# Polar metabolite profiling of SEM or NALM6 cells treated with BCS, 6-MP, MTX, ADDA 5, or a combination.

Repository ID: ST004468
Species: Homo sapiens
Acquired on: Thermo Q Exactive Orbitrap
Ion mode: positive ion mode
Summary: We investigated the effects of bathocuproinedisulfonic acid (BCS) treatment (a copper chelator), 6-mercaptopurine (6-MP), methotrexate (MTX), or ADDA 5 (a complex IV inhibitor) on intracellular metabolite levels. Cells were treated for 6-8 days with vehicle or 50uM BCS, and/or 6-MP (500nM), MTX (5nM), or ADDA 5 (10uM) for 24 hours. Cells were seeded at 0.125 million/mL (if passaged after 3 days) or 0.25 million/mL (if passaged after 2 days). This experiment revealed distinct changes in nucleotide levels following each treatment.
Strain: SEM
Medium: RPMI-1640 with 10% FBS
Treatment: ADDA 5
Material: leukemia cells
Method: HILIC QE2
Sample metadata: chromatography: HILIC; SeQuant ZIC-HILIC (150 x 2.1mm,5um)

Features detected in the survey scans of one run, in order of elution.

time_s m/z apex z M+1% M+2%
594 184.102 2.3e5 - - -
594 227.066 2.3e5 - - -
594 137.071 2.0e5 - - -
594 340.988 1.8e5 - - -
594 243.061 1.8e5 - - -
594 155.081 1.7e5 - - -
594 172.072 1.6e5 - - -
594 328.123 1.3e5 - - -
594 129.066 1.2e5 - - -
594 126.266 1.2e5 - - -
594 408.113 1.1e5 - - -
594 177.032 1.1e5 - - -
595 376.026 3.3e5 - - -
595 430.036 2.5e5 - - -
595 649.093 2.3e5 - - -
595 530.054 2.0e5 - - -
595 194.066 1.7e5 - - -
595 351.043 1.6e5 - - -
595 307.113 1.2e5 - - -
597 460.073 1.1e6 1 19 -
597 315.079 5.0e5 - - -
597 413.064 4.4e5 - - -
597 953.151 2.5e5 - - -
597 336.139 2.4e5 - - -
597 355.010 1.9e5 - - -
597 195.123 1.5e5 - - -
597 322.124 1.4e5 - - -
597 212.164 1.2e5 - - -
598 180.066 6.0e5 - - -
598 140.011 3.7e5 - - -
598 454.118 3.3e5 - - -
598 277.102 3.3e5 - - -
598 398.081 3.2e5 - - -
598 279.082 2.9e5 - - -
598 188.103 2.5e5 - - -
598 382.144 2.5e5 - - -
598 277.055 2.3e5 - - -
598 267.060 2.1e5 - - -
598 188.054 2.0e5 - - -
598 150.055 1.8e5 - - -
598 74.060 1.3e5 - - -
598 362.032 1.1e5 - - -
598 146.980 1.1e5 - - -
599 448.047 5.5e5 - - -
599 397.069 5.2e5 - - -
599 379.059 2.9e5 - - -
599 441.059 2.2e5 - - -
599 153.066 2.2e5 - - -
599 230.027 1.6e5 - - -
599 210.196 1.5e5 - - -
599 136.039 1.4e5 - - -
599 319.065 1.3e5 - - -
599 788.614 1.1e5 - - -
601 216.086 8.2e5 - - -
601 292.113 7.7e5 - - -
601 602.155 5.2e5 - - -
601 489.114 5.0e5 - - -
601 431.074 3.5e5 - - -
601 280.102 2.8e5 - - -
601 195.003 2.5e5 - - -
601 461.064 2.3e5 - - -
601 234.097 2.2e5 - - -
601 433.091 1.9e5 - - -
601 203.102 1.9e5 - - -
601 272.087 1.1e5 - - -
601 124.039 1.0e5 - - -
602 166.062 8.7e5 - - -
602 214.071 8.1e5 - - -
602 499.062 6.4e5 1 34 -
602 547.152 4.6e5 1 25 -
602 256.092 3.7e5 - - -
602 198.076 3.0e5 - - -
602 214.090 2.5e5 - - -
602 187.024 2.0e5 - - -
602 117.102 1.2e5 - - -
602 281.097 9.7e4 - - -
604 114.091 1.0e6 - - -
604 215.102 4.4e5 - - -
604 287.158 1.5e5 - - -
604 339.121 1.4e5 - - -
604 198.185 1.3e5 - - -
604 252.107 1.1e5 - - -
604 134.060 1.1e5 - - -
604 541.141 9.5e4 - - -
604 449.050 9.0e4 - - -
604 415.095 9.0e4 - - -
605 245.113 7.8e5 - - -
605 277.150 3.0e5 - - -
605 143.034 1.7e5 - - -
605 491.032 1.2e5 - - -
607 205.082 7.7e5 - - -
607 273.119 4.5e5 - - -
607 321.053 3.7e5 - - -
607 74.023 3.7e5 - - -
607 162.055 3.5e5 - - -
607 391.134 2.9e5 - - -
607 202.071 2.3e5 - - -
607 115.123 2.2e5 - - -
607 262.092 1.8e5 - - -
607 239.148 1.4e5 - - -
608 302.086 5.1e5 - - -
608 450.018 3.0e5 - - -
608 166.093 2.9e5 - - -
608 166.045 1.6e5 - - -
608 147.092 1.5e5 - - -
608 184.050 1.2e5 - - -
608 663.453 1.2e5 - - -
608 255.060 1.0e5 - - -
610 773.150 6.7e5 - - -
610 415.080 6.3e5 - - -
610 212.055 2.3e5 - - -
610 182.165 2.1e5 - - -
610 166.089 1.7e5 - - -
610 338.341 1.5e5 - - -
610 181.060 1.3e5 - - -
610 144.138 9.3e4 - - -
611 185.092 1.1e6 - - -
611 630.069 7.8e5 1 20 -
611 429.058 5.7e5 - - -
611 259.092 4.8e5 - - -
611 487.140 2.2e5 - - -
611 228.050 2.1e5 - - -
611 140.126 1.6e5 - - -
611 251.088 1.4e5 - - -
611 791.152 1.4e5 - - -
611 178.159 1.4e5 - - -
611 307.113 1.3e5 - - -
613 265.102 8.6e5 - - -
613 72.044 6.7e5 - - -
613 74.023 4.9e5 - - -
613 192.087 3.9e5 - - -
613 405.008 3.3e5 - - -
613 292.102 2.7e5 - - -
613 86.060 2.2e5 - - -
613 103.039 2.1e5 - - -
613 148.054 1.9e5 - - -
613 175.071 1.9e5 - - -
613 422.140 1.7e5 - - -
613 149.057 1.2e5 - - -
614 167.068 9.8e5 - - -
614 276.118 8.6e5 - - -
614 295.113 4.9e5 - - -
614 121.069 4.5e5 - - -
614 341.097 4.0e5 - - -
614 652.051 3.0e5 - - -
614 447.070 2.9e5 - - -
614 426.990 2.5e5 - - -
614 184.008 2.4e5 - - -
614 625.113 2.3e5 - - -
614 342.101 2.0e5 - - -
614 311.108 1.8e5 - - -
614 489.084 1.6e5 - - -
614 410.128 1.1e5 - - -
616 166.080 8.7e5 - - -
616 431.092 5.8e5 - - -
616 305.097 5.2e5 - - -
616 287.086 3.8e5 - - -
616 235.056 3.5e5 - - -
616 385.069 3.2e5 - - -
616 615.152 2.9e5 - - -
616 416.081 2.6e5 - - -
616 429.124 2.4e5 - - -
616 197.044 2.3e5 - - -
616 256.030 2.0e5 - - -
616 347.107 1.9e5 - - -
616 148.066 1.9e5 - - -
616 222.097 1.8e5 - - -
616 213.160 1.6e5 - - -
616 205.090 1.4e5 - - -
617 239.066 7.3e5 - - -
617 356.129 6.4e5 - - -
617 260.076 6.0e5 - - -
617 323.108 4.6e5 - - -
617 259.056 3.6e5 - - -
617 360.112 3.2e5 - - -
617 209.077 2.8e5 - - -
617 384.093 2.6e5 - - -
617 459.087 2.0e5 - - -
617 129.066 1.8e5 - - -
617 374.118 1.8e5 - - -
617 380.118 1.7e5 - - -
617 340.113 1.7e5 - - -
617 332.108 1.6e5 - - -
617 325.075 1.4e5 - - -
617 255.008 1.4e5 - - -
617 433.330 1.4e5 - - -
618 449.103 6.3e5 - - -
618 386.118 4.6e5 - - -
618 301.066 4.3e5 - - -
618 268.102 4.0e5 - - -
618 318.080 3.5e5 - - -
618 129.018 3.3e5 - - -
618 452.103 2.4e5 - - -
618 116.107 1.9e5 - - -
618 172.060 1.9e5 - - -
618 217.082 1.9e5 - - -
618 513.146 1.9e5 - - -
618 402.113 1.9e5 - - -
618 258.079 1.8e5 - - -
618 233.065 1.7e5 - - -
